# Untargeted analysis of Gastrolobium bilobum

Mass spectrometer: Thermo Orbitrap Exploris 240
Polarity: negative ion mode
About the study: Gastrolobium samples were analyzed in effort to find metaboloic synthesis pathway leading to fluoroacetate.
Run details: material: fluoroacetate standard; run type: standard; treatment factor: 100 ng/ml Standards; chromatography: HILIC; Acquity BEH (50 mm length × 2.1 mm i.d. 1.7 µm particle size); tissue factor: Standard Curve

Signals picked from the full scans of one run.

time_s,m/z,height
151,214.8800,1.7e5
151,190.8884,6.5e4
151,159.8938,3.4e4
151,224.9087,1.4e5
151,342.8149,5.6e4
151,300.9099,4.3e4
151,332.8597,4.0e4
151,294.9534,7.3e4
151,82.9719,3.9e4
151,410.8024,3.8e4
151,228.9636,3.4e4
151,294.8799,1.3e5
151,321.8990,8.5e4
151,289.9491,4.4e4
151,160.0377,3.2e4
152,296.8771,7.0e4
152,446.8402,3.2e4
152,68.9959,7.1e4
152,182.9779,6.6e4
152,387.8420,3.8e4
152,227.9670,3.7e4
152,349.8672,2.9e4
152,80.0016,4.8e4
152,175.9687,3.8e4
152,134.0472,3.3e4
152,295.8812,3.1e4
152,144.8944,6.2e4
152,384.8460,3.7e4
153,164.9284,4.5e4
153,502.8543,3.3e4
153,142.8967,9.4e4
153,356.9237,5.8e4
153,540.8200,3.3e4
153,305.9101,8.7e4
153,247.9600,3.5e4
153,256.9206,3.0e4
153,186.8880,2.8e4
153,332.8592,2.7e4
153,182.9803,5.0e4
153,248.9604,4.6e4
153,362.9408,4.2e4
153,482.7890,3.6e4
153,129.9758,9.1e4
153,340.8356,8.9e4
153,476.7761,3.8e4
153,118.0160,2.8e4
153,394.8908,9.4e4
153,224.8035,7.0e4
153,182.9992,6.7e4
153,114.9898,3.6e4
153,212.8818,3.3e4
154,404.8462,1.1e5
154,472.8335,1.0e5
154,182.9777,6.8e4
154,376.8123,6.6e4
154,330.8068,3.1e4
154,68.9959,7.4e4
154,408.8231,4.8e4
154,96.0203,4.4e4
154,210.8976,3.9e4
154,135.0425,3.9e4
154,388.8406,3.3e4
154,227.0547,5.1e4
154,226.8012,3.1e4
154,349.8672,3.0e4
154,190.8425,2.8e4
154,197.8840,3.0e4
154,91.0245,4.5e4
154,226.9180,3.0e4
154,178.8151,3.2e4
154,180.8945,3.0e4
154,424.9114,4.7e4
155,108.9356,8.3e4
155,327.8320,3.2e4
155,508.8747,3.0e4
155,191.9284,2.8e4
155,189.9315,2.9e4
155,68.9958,7.3e4
155,192.9331,3.2e4
155,239.9031,2.8e4
155,482.7887,2.9e4
155,240.8709,2.8e4
155,248.9605,2.4e4
156,288.9365,1.6e5
156,128.8781,1.1e5
156,163.9288,1.1e5
156,418.8940,4.0e4
156,134.0347,3.0e4
156,126.8810,1.7e5
156,68.9959,6.0e4
156,79.0176,3.4e4
156,464.8211,2.5e4
156,134.0472,3.2e4
156,98.9068,2.3e5
156,229.8741,3.0e4
156,191.8553,2.7e4
156,505.7987,2.5e4
156,456.8614,9.9e4
156,486.8810,3.5e4
156,648.7879,2.8e4
157,138.9069,1.1e5
157,324.8347,4.9e4
157,310.9310,1.2e5
157,68.9959,6.4e4
157,102.9021,4.2e4
157,159.9792,3.5e4
157,362.8744,2.7e4
157,158.8929,2.4e4
157,178.9043,6.3e4
157,176.9603,5.7e4
157,205.9233,4.4e4
157,508.8048,3.8e4
157,271.1661,2.9e4
157,82.0285,2.8e4
157,502.8582,8.3e4
158,518.8315,1.1e5
158,192.9283,4.4e4
158,564.8285,3.2e4
158,147.9422,2.7e4
158,308.9068,2.4e4
158,310.8577,7.1e4
158,596.7745,3.1e4
158,168.8755,5.3e4
158,275.8797,3.9e4
158,464.8209,3.3e4
158,159.8938,3.3e4
158,192.9330,3.1e4
158,117.0206,2.9e4
158,160.8927,3.7e4
158,289.9377,2.7e4
158,186.8881,2.4e4
158,290.9339,2.7e4
158,343.8201,2.5e4
158,68.9959,6.4e4
158,492.8319,3.3e4
158,156.8948,2.4e4
159,434.8711,1.2e5
159,586.8190,5.1e4
159,570.8459,4.1e4
159,121.0394,3.8e4
159,388.8739,2.5e5
159,66.0098,1.2e5
159,184.8897,4.5e4
159,96.0203,3.9e4
159,164.9283,2.9e4
159,335.8913,2.5e4
159,192.8901,3.0e4
159,168.9894,3.0e4
159,378.8449,3.0e4
159,327.8318,2.9e4
159,648.7887,2.8e4
159,68.9958,6.5e4
159,134.0473,3.0e4
159,524.8486,3.2e4
159,136.9098,2.7e5
159,450.8441,1.9e5
159,175.9595,1.3e5
159,91.0244,5.6e4
159,134.9145,3.6e4
159,189.8890,3.5e4
159,176.9520,3.4e4
159,212.8955,2.6e4
159,183.0031,2.3e4
160,440.8875,1.0e5
160,152.9786,3.1e4
160,372.9015,1.9e5
160,337.8764,4.2e4
160,508.8757,3.7e4
160,75.0087,1.5e5
160,580.8019,4.6e4
160,275.8796,3.3e4
160,306.9375,3.0e4
160,87.0087,9.5e4
160,100.9051,9.1e4
160,178.9490,8.6e4
160,389.8768,3.1e4
160,229.8741,2.7e4
160,68.9959,9.0e4
160,564.8285,3.1e4
160,508.8051,4.1e4
161,146.9613,1.4e5
161,318.8910,6.8e4
161,134.9146,2.6e4
161,378.9183,4.4e4
161,226.8013,4.1e4
161,247.9599,3.1e4
161,191.8551,2.4e4
161,79.0176,3.6e4
161,258.9509,2.6e4
161,82.9719,3.5e4
161,82.0285,3.2e4
161,218.9651,2.8e4
162,160.8926,2.7e4
162,132.8644,2.4e4
162,68.9959,7.8e4
162,196.8944,3.6e4
162,203.0753,2.8e4
162,346.9784,2.7e4
162,134.0346,2.6e4
162,466.8164,1.6e5
